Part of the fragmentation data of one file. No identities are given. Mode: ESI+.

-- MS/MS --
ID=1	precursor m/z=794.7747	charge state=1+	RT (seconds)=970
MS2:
88.9502 = 16
101.9440 = 15
110.0818 = 17
125.0396 = 15
256.8458 = 18
276.1009 = 16
301.2876 = 48
369.3496 = 31
383.3645 = 100

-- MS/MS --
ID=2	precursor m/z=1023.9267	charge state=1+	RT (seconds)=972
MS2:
81.9386 = 9
123.9787 = 10
235.1648 = 11
285.0736 = 11
399.3065 = 12
413.9889 = 12
506.0369 = 11
866.7325 = 12
1023.9273 = 100

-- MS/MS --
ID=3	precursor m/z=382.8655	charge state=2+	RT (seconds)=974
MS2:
55.9712 = 4
60.0484 = 4
67.4102 = 4
82.4879 = 4
92.4111 = 4
102.7087 = 4
110.8155 = 4
142.9480 = 7
164.9294 = 50
201.4688 = 4
262.9066 = 18
266.8770 = 34
284.8878 = 100
364.8534 = 8
375.5323 = 6
490.0376 = 5
703.4047 = 5

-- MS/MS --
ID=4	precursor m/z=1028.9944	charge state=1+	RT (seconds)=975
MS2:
84.0172 = 61
87.9370 = 67
203.8962 = 72
336.2444 = 77
588.1972 = 100
730.5509 = 85

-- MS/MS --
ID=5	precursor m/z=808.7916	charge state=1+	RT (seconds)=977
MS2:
60.0918 = 7
71.0849 = 8
77.9698 = 7
78.0746 = 7
347.4287 = 8
356.0299 = 8
366.3574 = 10
369.3494 = 100
533.1876 = 9

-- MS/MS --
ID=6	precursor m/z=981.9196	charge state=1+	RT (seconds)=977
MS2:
256.2302 = 10
640.3830 = 13
741.8073 = 13
981.9157 = 100

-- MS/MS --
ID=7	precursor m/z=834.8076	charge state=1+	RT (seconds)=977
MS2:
60.9130 = 13
63.0444 = 12
67.9525 = 14
302.7403 = 16
369.3495 = 100
513.9844 = 21
605.0939 = 18
626.2770 = 19

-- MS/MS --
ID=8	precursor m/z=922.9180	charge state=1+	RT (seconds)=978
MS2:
180.9157 = 47
365.8819 = 47
377.2803 = 49
397.9657 = 49
440.6562 = 58
494.8234 = 50
649.6434 = 100

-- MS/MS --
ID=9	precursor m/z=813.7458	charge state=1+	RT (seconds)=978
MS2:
78.9219 = 80
85.8737 = 85
270.0624 = 100

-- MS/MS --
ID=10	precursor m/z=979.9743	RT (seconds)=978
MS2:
222.7486 = 61
272.1923 = 58
411.8226 = 62
674.2991 = 59
706.7033 = 100
751.3742 = 61
763.2148 = 55

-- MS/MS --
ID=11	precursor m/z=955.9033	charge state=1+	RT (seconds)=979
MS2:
100.0599 = 7
129.8358 = 8
279.2016 = 8
314.7757 = 8
607.5686 = 10
955.9013 = 100

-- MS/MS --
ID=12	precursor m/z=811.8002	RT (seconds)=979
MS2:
143.0017 = 19
158.9104 = 22
369.3471 = 31
370.3550 = 100
371.3557 = 55
640.0081 = 26

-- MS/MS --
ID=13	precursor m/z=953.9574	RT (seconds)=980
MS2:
71.0854 = 42
79.0365 = 35
154.9474 = 35
236.9536 = 41
384.8850 = 42
622.3985 = 42
679.6828 = 100
680.6891 = 93

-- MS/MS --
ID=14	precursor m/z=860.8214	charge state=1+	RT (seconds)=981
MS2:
168.3796 = 56
369.3503 = 100
721.0540 = 58
791.0578 = 70

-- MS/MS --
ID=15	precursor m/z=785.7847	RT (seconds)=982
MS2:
56.0590 = 16
94.8837 = 14
120.8623 = 15
162.1371 = 22
244.2138 = 18
287.2740 = 17
297.2144 = 16
368.2828 = 18
369.3505 = 43
370.3544 = 100
371.3563 = 69
372.3572 = 32
384.0124 = 18
641.5637 = 25

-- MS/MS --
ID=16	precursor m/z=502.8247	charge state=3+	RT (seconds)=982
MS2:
112.4244 = 11
164.9304 = 17
284.8881 = 27
340.7228 = 11
386.8369 = 51
404.8465 = 100
579.9882 = 13
970.6493 = 14

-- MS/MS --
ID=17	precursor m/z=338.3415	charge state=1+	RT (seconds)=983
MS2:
59.0606 = 5
66.9857 = 4
142.9476 = 100
311.2166 = 4
338.3407 = 15

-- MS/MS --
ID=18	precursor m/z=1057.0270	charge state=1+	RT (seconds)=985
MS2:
184.9922 = 44
240.1897 = 48
320.1198 = 46
437.7983 = 51
757.7391 = 100
807.2949 = 56
908.8251 = 60

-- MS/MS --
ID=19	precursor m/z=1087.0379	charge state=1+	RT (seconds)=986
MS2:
89.1039 = 80
141.8555 = 83
266.0414 = 85
377.7186 = 90
779.2607 = 100

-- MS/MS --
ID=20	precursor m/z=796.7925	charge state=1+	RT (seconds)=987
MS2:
103.0778 = 16
181.9103 = 22
271.0294 = 20
301.2872 = 30
369.3497 = 42
383.3633 = 100
407.2811 = 26
523.4697 = 31

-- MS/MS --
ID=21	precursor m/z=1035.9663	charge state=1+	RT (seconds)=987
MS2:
110.8469 = 16
161.1787 = 18
513.8550 = 19
543.9302 = 22
711.2399 = 25
940.0202 = 19
1035.9561 = 100

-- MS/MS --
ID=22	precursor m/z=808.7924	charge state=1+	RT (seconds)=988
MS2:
223.8424 = 24
369.3497 = 100
451.0549 = 28
460.2520 = 26

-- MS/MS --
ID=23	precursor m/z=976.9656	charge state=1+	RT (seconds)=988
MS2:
332.4130 = 49
460.0381 = 48
612.9562 = 53
691.6537 = 100
703.7020 = 61
963.0007 = 55

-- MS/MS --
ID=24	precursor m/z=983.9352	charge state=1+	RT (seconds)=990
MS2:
99.3411 = 11
116.2695 = 10
132.6436 = 10
148.9498 = 10
878.6279 = 14
983.9323 = 100

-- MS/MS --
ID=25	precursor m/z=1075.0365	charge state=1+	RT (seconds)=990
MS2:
307.2369 = 26
579.5327 = 51
663.6212 = 33
689.6365 = 51
691.6563 = 58
698.9191 = 31
773.7317 = 62
801.7746 = 100

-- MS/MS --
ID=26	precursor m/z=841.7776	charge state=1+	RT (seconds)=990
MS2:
103.0425 = 23
135.9570 = 26
195.0877 = 23
280.8020 = 23
300.8104 = 22
308.0745 = 23
326.6927 = 26
330.3980 = 26
841.7671 = 100

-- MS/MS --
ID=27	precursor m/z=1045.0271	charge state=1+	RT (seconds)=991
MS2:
74.1133 = 58
78.6503 = 61
91.7392 = 63
93.6870 = 66
144.2420 = 70
465.7075 = 82
591.5662 = 83
1027.5378 = 100

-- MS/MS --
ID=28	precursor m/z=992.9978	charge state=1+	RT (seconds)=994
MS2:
71.0850 = 51
148.0058 = 73
314.3202 = 62
339.3235 = 66
357.8981 = 69
467.3373 = 67
486.2043 = 72
719.7087 = 100

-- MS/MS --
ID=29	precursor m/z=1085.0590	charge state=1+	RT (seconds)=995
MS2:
97.1009 = 58
360.0982 = 67
387.1528 = 79
388.0781 = 75
469.2215 = 67
785.7649 = 100
1051.4896 = 95

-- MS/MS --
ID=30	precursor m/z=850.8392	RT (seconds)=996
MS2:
93.9834 = 13
182.1057 = 12
247.2388 = 13
291.1184 = 15
367.0110 = 14
369.3496 = 100
383.3629 = 33
551.5056 = 19
577.5204 = 22
599.0851 = 12
622.2099 = 14
718.3113 = 15

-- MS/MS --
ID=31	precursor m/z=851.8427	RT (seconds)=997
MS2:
70.9694 = 27
161.1309 = 36
369.3490 = 100
370.3529 = 93
379.8302 = 34
384.3715 = 38
385.0247 = 37
406.6556 = 34

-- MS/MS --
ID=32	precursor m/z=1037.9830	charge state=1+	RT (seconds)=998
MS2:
79.9333 = 9
103.0090 = 12
352.2013 = 12
364.2076 = 10
1034.7845 = 14
1037.9771 = 100

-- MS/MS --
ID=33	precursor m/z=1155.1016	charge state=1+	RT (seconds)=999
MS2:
80.5695 = 47
84.7347 = 49
91.2948 = 100
93.5988 = 53
96.1509 = 55
103.6294 = 52
130.8404 = 47
143.2229 = 55
190.3514 = 52
855.8215 = 71
940.4271 = 59

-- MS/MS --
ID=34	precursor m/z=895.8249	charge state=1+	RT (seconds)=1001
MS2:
115.1140 = 77
116.0996 = 81
358.7926 = 84
440.1025 = 86
611.4964 = 95
728.4000 = 100
756.8330 = 92

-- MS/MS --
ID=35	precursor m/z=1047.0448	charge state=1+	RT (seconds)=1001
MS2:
75.9367 = 52
157.1395 = 74
190.1819 = 56
212.1341 = 61
226.1007 = 64
275.2655 = 73
373.8920 = 70
505.2405 = 81
773.7714 = 100

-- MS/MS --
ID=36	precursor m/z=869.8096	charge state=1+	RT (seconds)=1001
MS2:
64.0257 = 47
109.8993 = 54
163.9864 = 72
370.0276 = 76
501.4641 = 100
574.2719 = 69
746.6194 = 78
807.1639 = 72

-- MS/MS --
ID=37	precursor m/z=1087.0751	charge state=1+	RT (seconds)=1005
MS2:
97.1011 = 30
100.0602 = 24
126.1285 = 23
322.8977 = 29
432.3437 = 25
581.7928 = 27
673.6464 = 36
813.7950 = 100

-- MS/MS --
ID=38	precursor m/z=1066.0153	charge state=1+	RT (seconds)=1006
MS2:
100.8689 = 12
161.0125 = 15
1046.3666 = 16
1066.0112 = 100

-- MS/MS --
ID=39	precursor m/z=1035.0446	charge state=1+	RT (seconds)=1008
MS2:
85.1009 = 38
85.8953 = 12
160.9270 = 12
174.0876 = 13
376.7137 = 14
376.7658 = 15
493.0361 = 15
523.1017 = 17
621.6103 = 29
649.6487 = 30
691.6541 = 21
761.7704 = 100

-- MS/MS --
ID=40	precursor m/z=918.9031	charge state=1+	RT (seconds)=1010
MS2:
147.1164 = 13
150.8999 = 9
152.8385 = 11
189.1622 = 12
291.1578 = 12
308.3204 = 11
369.3498 = 100
775.1992 = 15
826.2211 = 13

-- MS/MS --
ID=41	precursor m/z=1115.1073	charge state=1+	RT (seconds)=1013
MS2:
183.1025 = 51
186.1474 = 50
534.6493 = 61
797.9340 = 63
841.8260 = 100

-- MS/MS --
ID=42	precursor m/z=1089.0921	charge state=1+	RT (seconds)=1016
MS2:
78.8091 = 23
85.1010 = 31
89.4219 = 25
91.3842 = 23
94.7472 = 34
110.6822 = 25
815.8115 = 100

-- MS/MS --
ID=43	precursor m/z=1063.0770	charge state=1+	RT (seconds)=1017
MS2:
92.0143 = 54
361.0780 = 55
649.6474 = 73
789.8083 = 100
822.0836 = 61
830.7868 = 58

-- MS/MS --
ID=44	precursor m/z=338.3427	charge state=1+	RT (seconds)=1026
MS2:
56.9472 = 4
59.0604 = 4
79.8979 = 5
85.9783 = 4
142.9475 = 100
151.0560 = 4
164.9290 = 7
222.1186 = 5
240.0269 = 5
321.3137 = 6
338.3408 = 15

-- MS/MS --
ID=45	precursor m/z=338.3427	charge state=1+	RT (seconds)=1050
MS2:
94.0625 = 5
139.1702 = 6
142.9476 = 100
338.3378 = 12

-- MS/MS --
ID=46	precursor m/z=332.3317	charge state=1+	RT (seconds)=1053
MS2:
59.0400 = 2
66.0800 = 2
74.0859 = 3
91.0538 = 4
108.0468 = 2
124.9081 = 2
149.0594 = 26
190.9329 = 3
203.1264 = 3
240.2663 = 3
332.3299 = 100

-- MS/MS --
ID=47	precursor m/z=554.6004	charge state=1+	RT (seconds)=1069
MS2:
70.0435 = 9
73.9917 = 8
155.1104 = 8
268.2993 = 100
268.3227 = 10
287.3049 = 18
293.3222 = 8
357.9347 = 10
554.5961 = 26

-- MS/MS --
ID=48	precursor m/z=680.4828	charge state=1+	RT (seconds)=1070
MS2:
69.9483 = 16
70.0722 = 16
88.1010 = 20
96.9462 = 24
107.1309 = 20
205.8251 = 24
378.7693 = 25
437.5247 = 24
502.6656 = 21
532.8578 = 22
551.3239 = 56
607.3904 = 100
663.4496 = 83

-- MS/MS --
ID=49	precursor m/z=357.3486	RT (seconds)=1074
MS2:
58.9187 = 7
64.9621 = 6
256.9048 = 8
267.1104 = 7
339.3343 = 22
357.3461 = 100

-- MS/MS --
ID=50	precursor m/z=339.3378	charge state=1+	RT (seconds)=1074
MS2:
84.0806 = 22
142.9479 = 10
273.7109 = 4
339.3353 = 100

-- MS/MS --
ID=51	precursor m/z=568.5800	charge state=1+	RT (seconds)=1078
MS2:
55.9618 = 13
76.9717 = 16
84.0810 = 19
131.9126 = 21
190.8178 = 19
263.9169 = 19
268.2985 = 23
282.2781 = 100
372.8564 = 19
568.5751 = 36

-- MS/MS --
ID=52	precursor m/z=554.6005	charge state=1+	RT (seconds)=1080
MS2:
64.0762 = 2
243.9937 = 3
268.2989 = 100
282.7868 = 3
287.3042 = 16
341.3504 = 9
554.5982 = 32

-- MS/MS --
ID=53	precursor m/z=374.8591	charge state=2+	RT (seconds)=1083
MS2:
61.0845 = 33
75.4339 = 38
85.1160 = 34
101.9605 = 40
103.2022 = 35
104.6865 = 36
130.2958 = 35
133.0536 = 43
189.2333 = 42
276.2243 = 44
328.8525 = 100
407.6644 = 43
518.5064 = 42
629.1233 = 47

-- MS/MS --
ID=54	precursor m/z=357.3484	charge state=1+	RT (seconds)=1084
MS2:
84.0807 = 8
122.9573 = 5
136.8753 = 7
266.2392 = 5
339.3358 = 13
340.3189 = 8
345.3839 = 6
357.3453 = 100

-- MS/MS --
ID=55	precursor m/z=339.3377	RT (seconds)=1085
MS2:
84.0805 = 24
142.9478 = 32
199.9420 = 5
200.1324 = 5
247.0720 = 5
339.3355 = 100

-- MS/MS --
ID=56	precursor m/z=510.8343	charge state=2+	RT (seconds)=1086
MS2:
72.8239 = 33
73.9561 = 33
107.3326 = 36
107.8155 = 38
178.0403 = 36
194.2711 = 43
209.9165 = 37
228.5036 = 40
301.3095 = 39
328.8511 = 59
350.8347 = 62
396.8382 = 100
645.5870 = 47

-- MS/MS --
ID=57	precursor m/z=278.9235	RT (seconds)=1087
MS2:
57.0701 = 20
149.0229 = 100
164.9295 = 37
167.0332 = 2
205.0851 = 3
223.0957 = 1
232.9169 = 4

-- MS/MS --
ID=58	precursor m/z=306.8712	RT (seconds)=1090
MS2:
55.2038 = 53
58.7859 = 70
72.6592 = 53
75.5896 = 71
78.7818 = 68
92.9341 = 64
93.3899 = 80
175.2566 = 69
175.6763 = 83
199.5112 = 89
247.2355 = 69
288.8602 = 100

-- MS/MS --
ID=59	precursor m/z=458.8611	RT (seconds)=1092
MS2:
142.9478 = 4
164.9296 = 28
244.8953 = 13
262.9060 = 100
262.9355 = 2
336.1403 = 1
344.0560 = 1
384.4068 = 1

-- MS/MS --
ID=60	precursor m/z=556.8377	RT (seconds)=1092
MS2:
57.9354 = 1
69.0148 = 1
86.9890 = 1
117.8989 = 2
164.9292 = 8
242.7369 = 1
244.8948 = 4
262.8645 = 2
262.8768 = 3
262.9059 = 100
263.0630 = 1
275.7646 = 2

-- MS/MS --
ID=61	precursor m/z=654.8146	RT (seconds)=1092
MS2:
164.9302 = 3
223.0054 = 2
236.0974 = 2
244.8929 = 3
262.9059 = 100
308.7060 = 2
360.8824 = 6
447.6952 = 2
601.2060 = 2
613.3815 = 3
640.0553 = 2

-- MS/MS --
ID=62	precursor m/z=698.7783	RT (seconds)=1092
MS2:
56.0568 = 8
193.1829 = 7
386.8361 = 12
404.8465 = 100
415.7626 = 8
502.8217 = 19

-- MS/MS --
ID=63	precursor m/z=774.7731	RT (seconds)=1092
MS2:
62.0297 = 4
99.9921 = 4
164.1354 = 5
175.1188 = 4
284.8873 = 9
357.2029 = 5
382.8646 = 100
441.3057 = 5
457.1248 = 5
495.1048 = 5

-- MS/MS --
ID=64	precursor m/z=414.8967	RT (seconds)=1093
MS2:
120.9657 = 100
218.9423 = 15

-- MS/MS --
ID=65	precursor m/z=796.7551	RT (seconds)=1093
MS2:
111.9240 = 12
153.1076 = 13
215.2689 = 14
404.8466 = 100
502.8242 = 47
601.8209 = 14

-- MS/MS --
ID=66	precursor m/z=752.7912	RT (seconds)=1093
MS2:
103.0443 = 3
113.9813 = 3
155.8834 = 4
261.7740 = 4
262.9060 = 100
336.7620 = 4
336.8076 = 4
357.2262 = 4
360.7117 = 4
360.8825 = 36

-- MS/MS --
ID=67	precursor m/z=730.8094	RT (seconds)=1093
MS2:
71.9644 = 3
124.9110 = 3
142.9475 = 30
154.1933 = 4
211.2029 = 3
240.9239 = 100
338.9007 = 43
407.3588 = 3
443.8596 = 4
473.8737 = 4
556.2936 = 4

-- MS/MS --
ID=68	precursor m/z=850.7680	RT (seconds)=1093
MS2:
225.2383 = 4
262.9060 = 100
262.9320 = 6
360.8826 = 54
414.8203 = 5
454.7976 = 5
458.8598 = 7

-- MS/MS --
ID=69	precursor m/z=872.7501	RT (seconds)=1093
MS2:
84.0245 = 5
233.1218 = 5
382.8637 = 100
480.8422 = 8
694.7991 = 6
695.9272 = 5
762.7001 = 6

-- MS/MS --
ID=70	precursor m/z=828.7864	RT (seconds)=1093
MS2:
109.9107 = 5
142.9477 = 18
174.0487 = 5
240.9243 = 100
310.3156 = 6
338.9009 = 73
559.2343 = 6
767.5568 = 6

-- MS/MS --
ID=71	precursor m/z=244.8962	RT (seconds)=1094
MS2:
69.0411 = 61
88.9016 = 64
111.0369 = 70
142.9472 = 100
212.9639 = 77
212.9865 = 77
227.1834 = 82

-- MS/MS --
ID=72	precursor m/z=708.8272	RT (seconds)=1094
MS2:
60.9378 = 3
107.0778 = 4
120.9656 = 86
162.8055 = 4
218.9423 = 100
322.0277 = 4
473.1230 = 4

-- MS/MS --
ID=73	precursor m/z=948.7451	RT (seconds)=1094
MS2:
70.0482 = 7
86.9300 = 7
163.0687 = 8
180.8970 = 8
262.9053 = 83
360.8826 = 100
449.9247 = 10
458.8584 = 38
777.0845 = 11

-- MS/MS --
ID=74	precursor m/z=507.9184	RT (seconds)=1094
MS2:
98.9839 = 11
116.0104 = 100
133.8992 = 2
196.9605 = 36
294.9357 = 2
299.3073 = 2
309.3401 = 2
371.1498 = 2
373.9733 = 2
439.0664 = 2
450.6768 = 2
455.1458 = 2
458.4412 = 2

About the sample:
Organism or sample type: Homo sapiens
MS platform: Thermo Q Exactive Orbitrap
Genotype: THEM6 overexpression
Extract: butanol-methanol 1:1
Strain: CWR22res
Material: prostate cancer cells
Sample: chromatography: Reversed phase; Acquity CSH C18 (100 x 2.1mm, 1.7um); condition: CWR22res_T6_OE
Dataset: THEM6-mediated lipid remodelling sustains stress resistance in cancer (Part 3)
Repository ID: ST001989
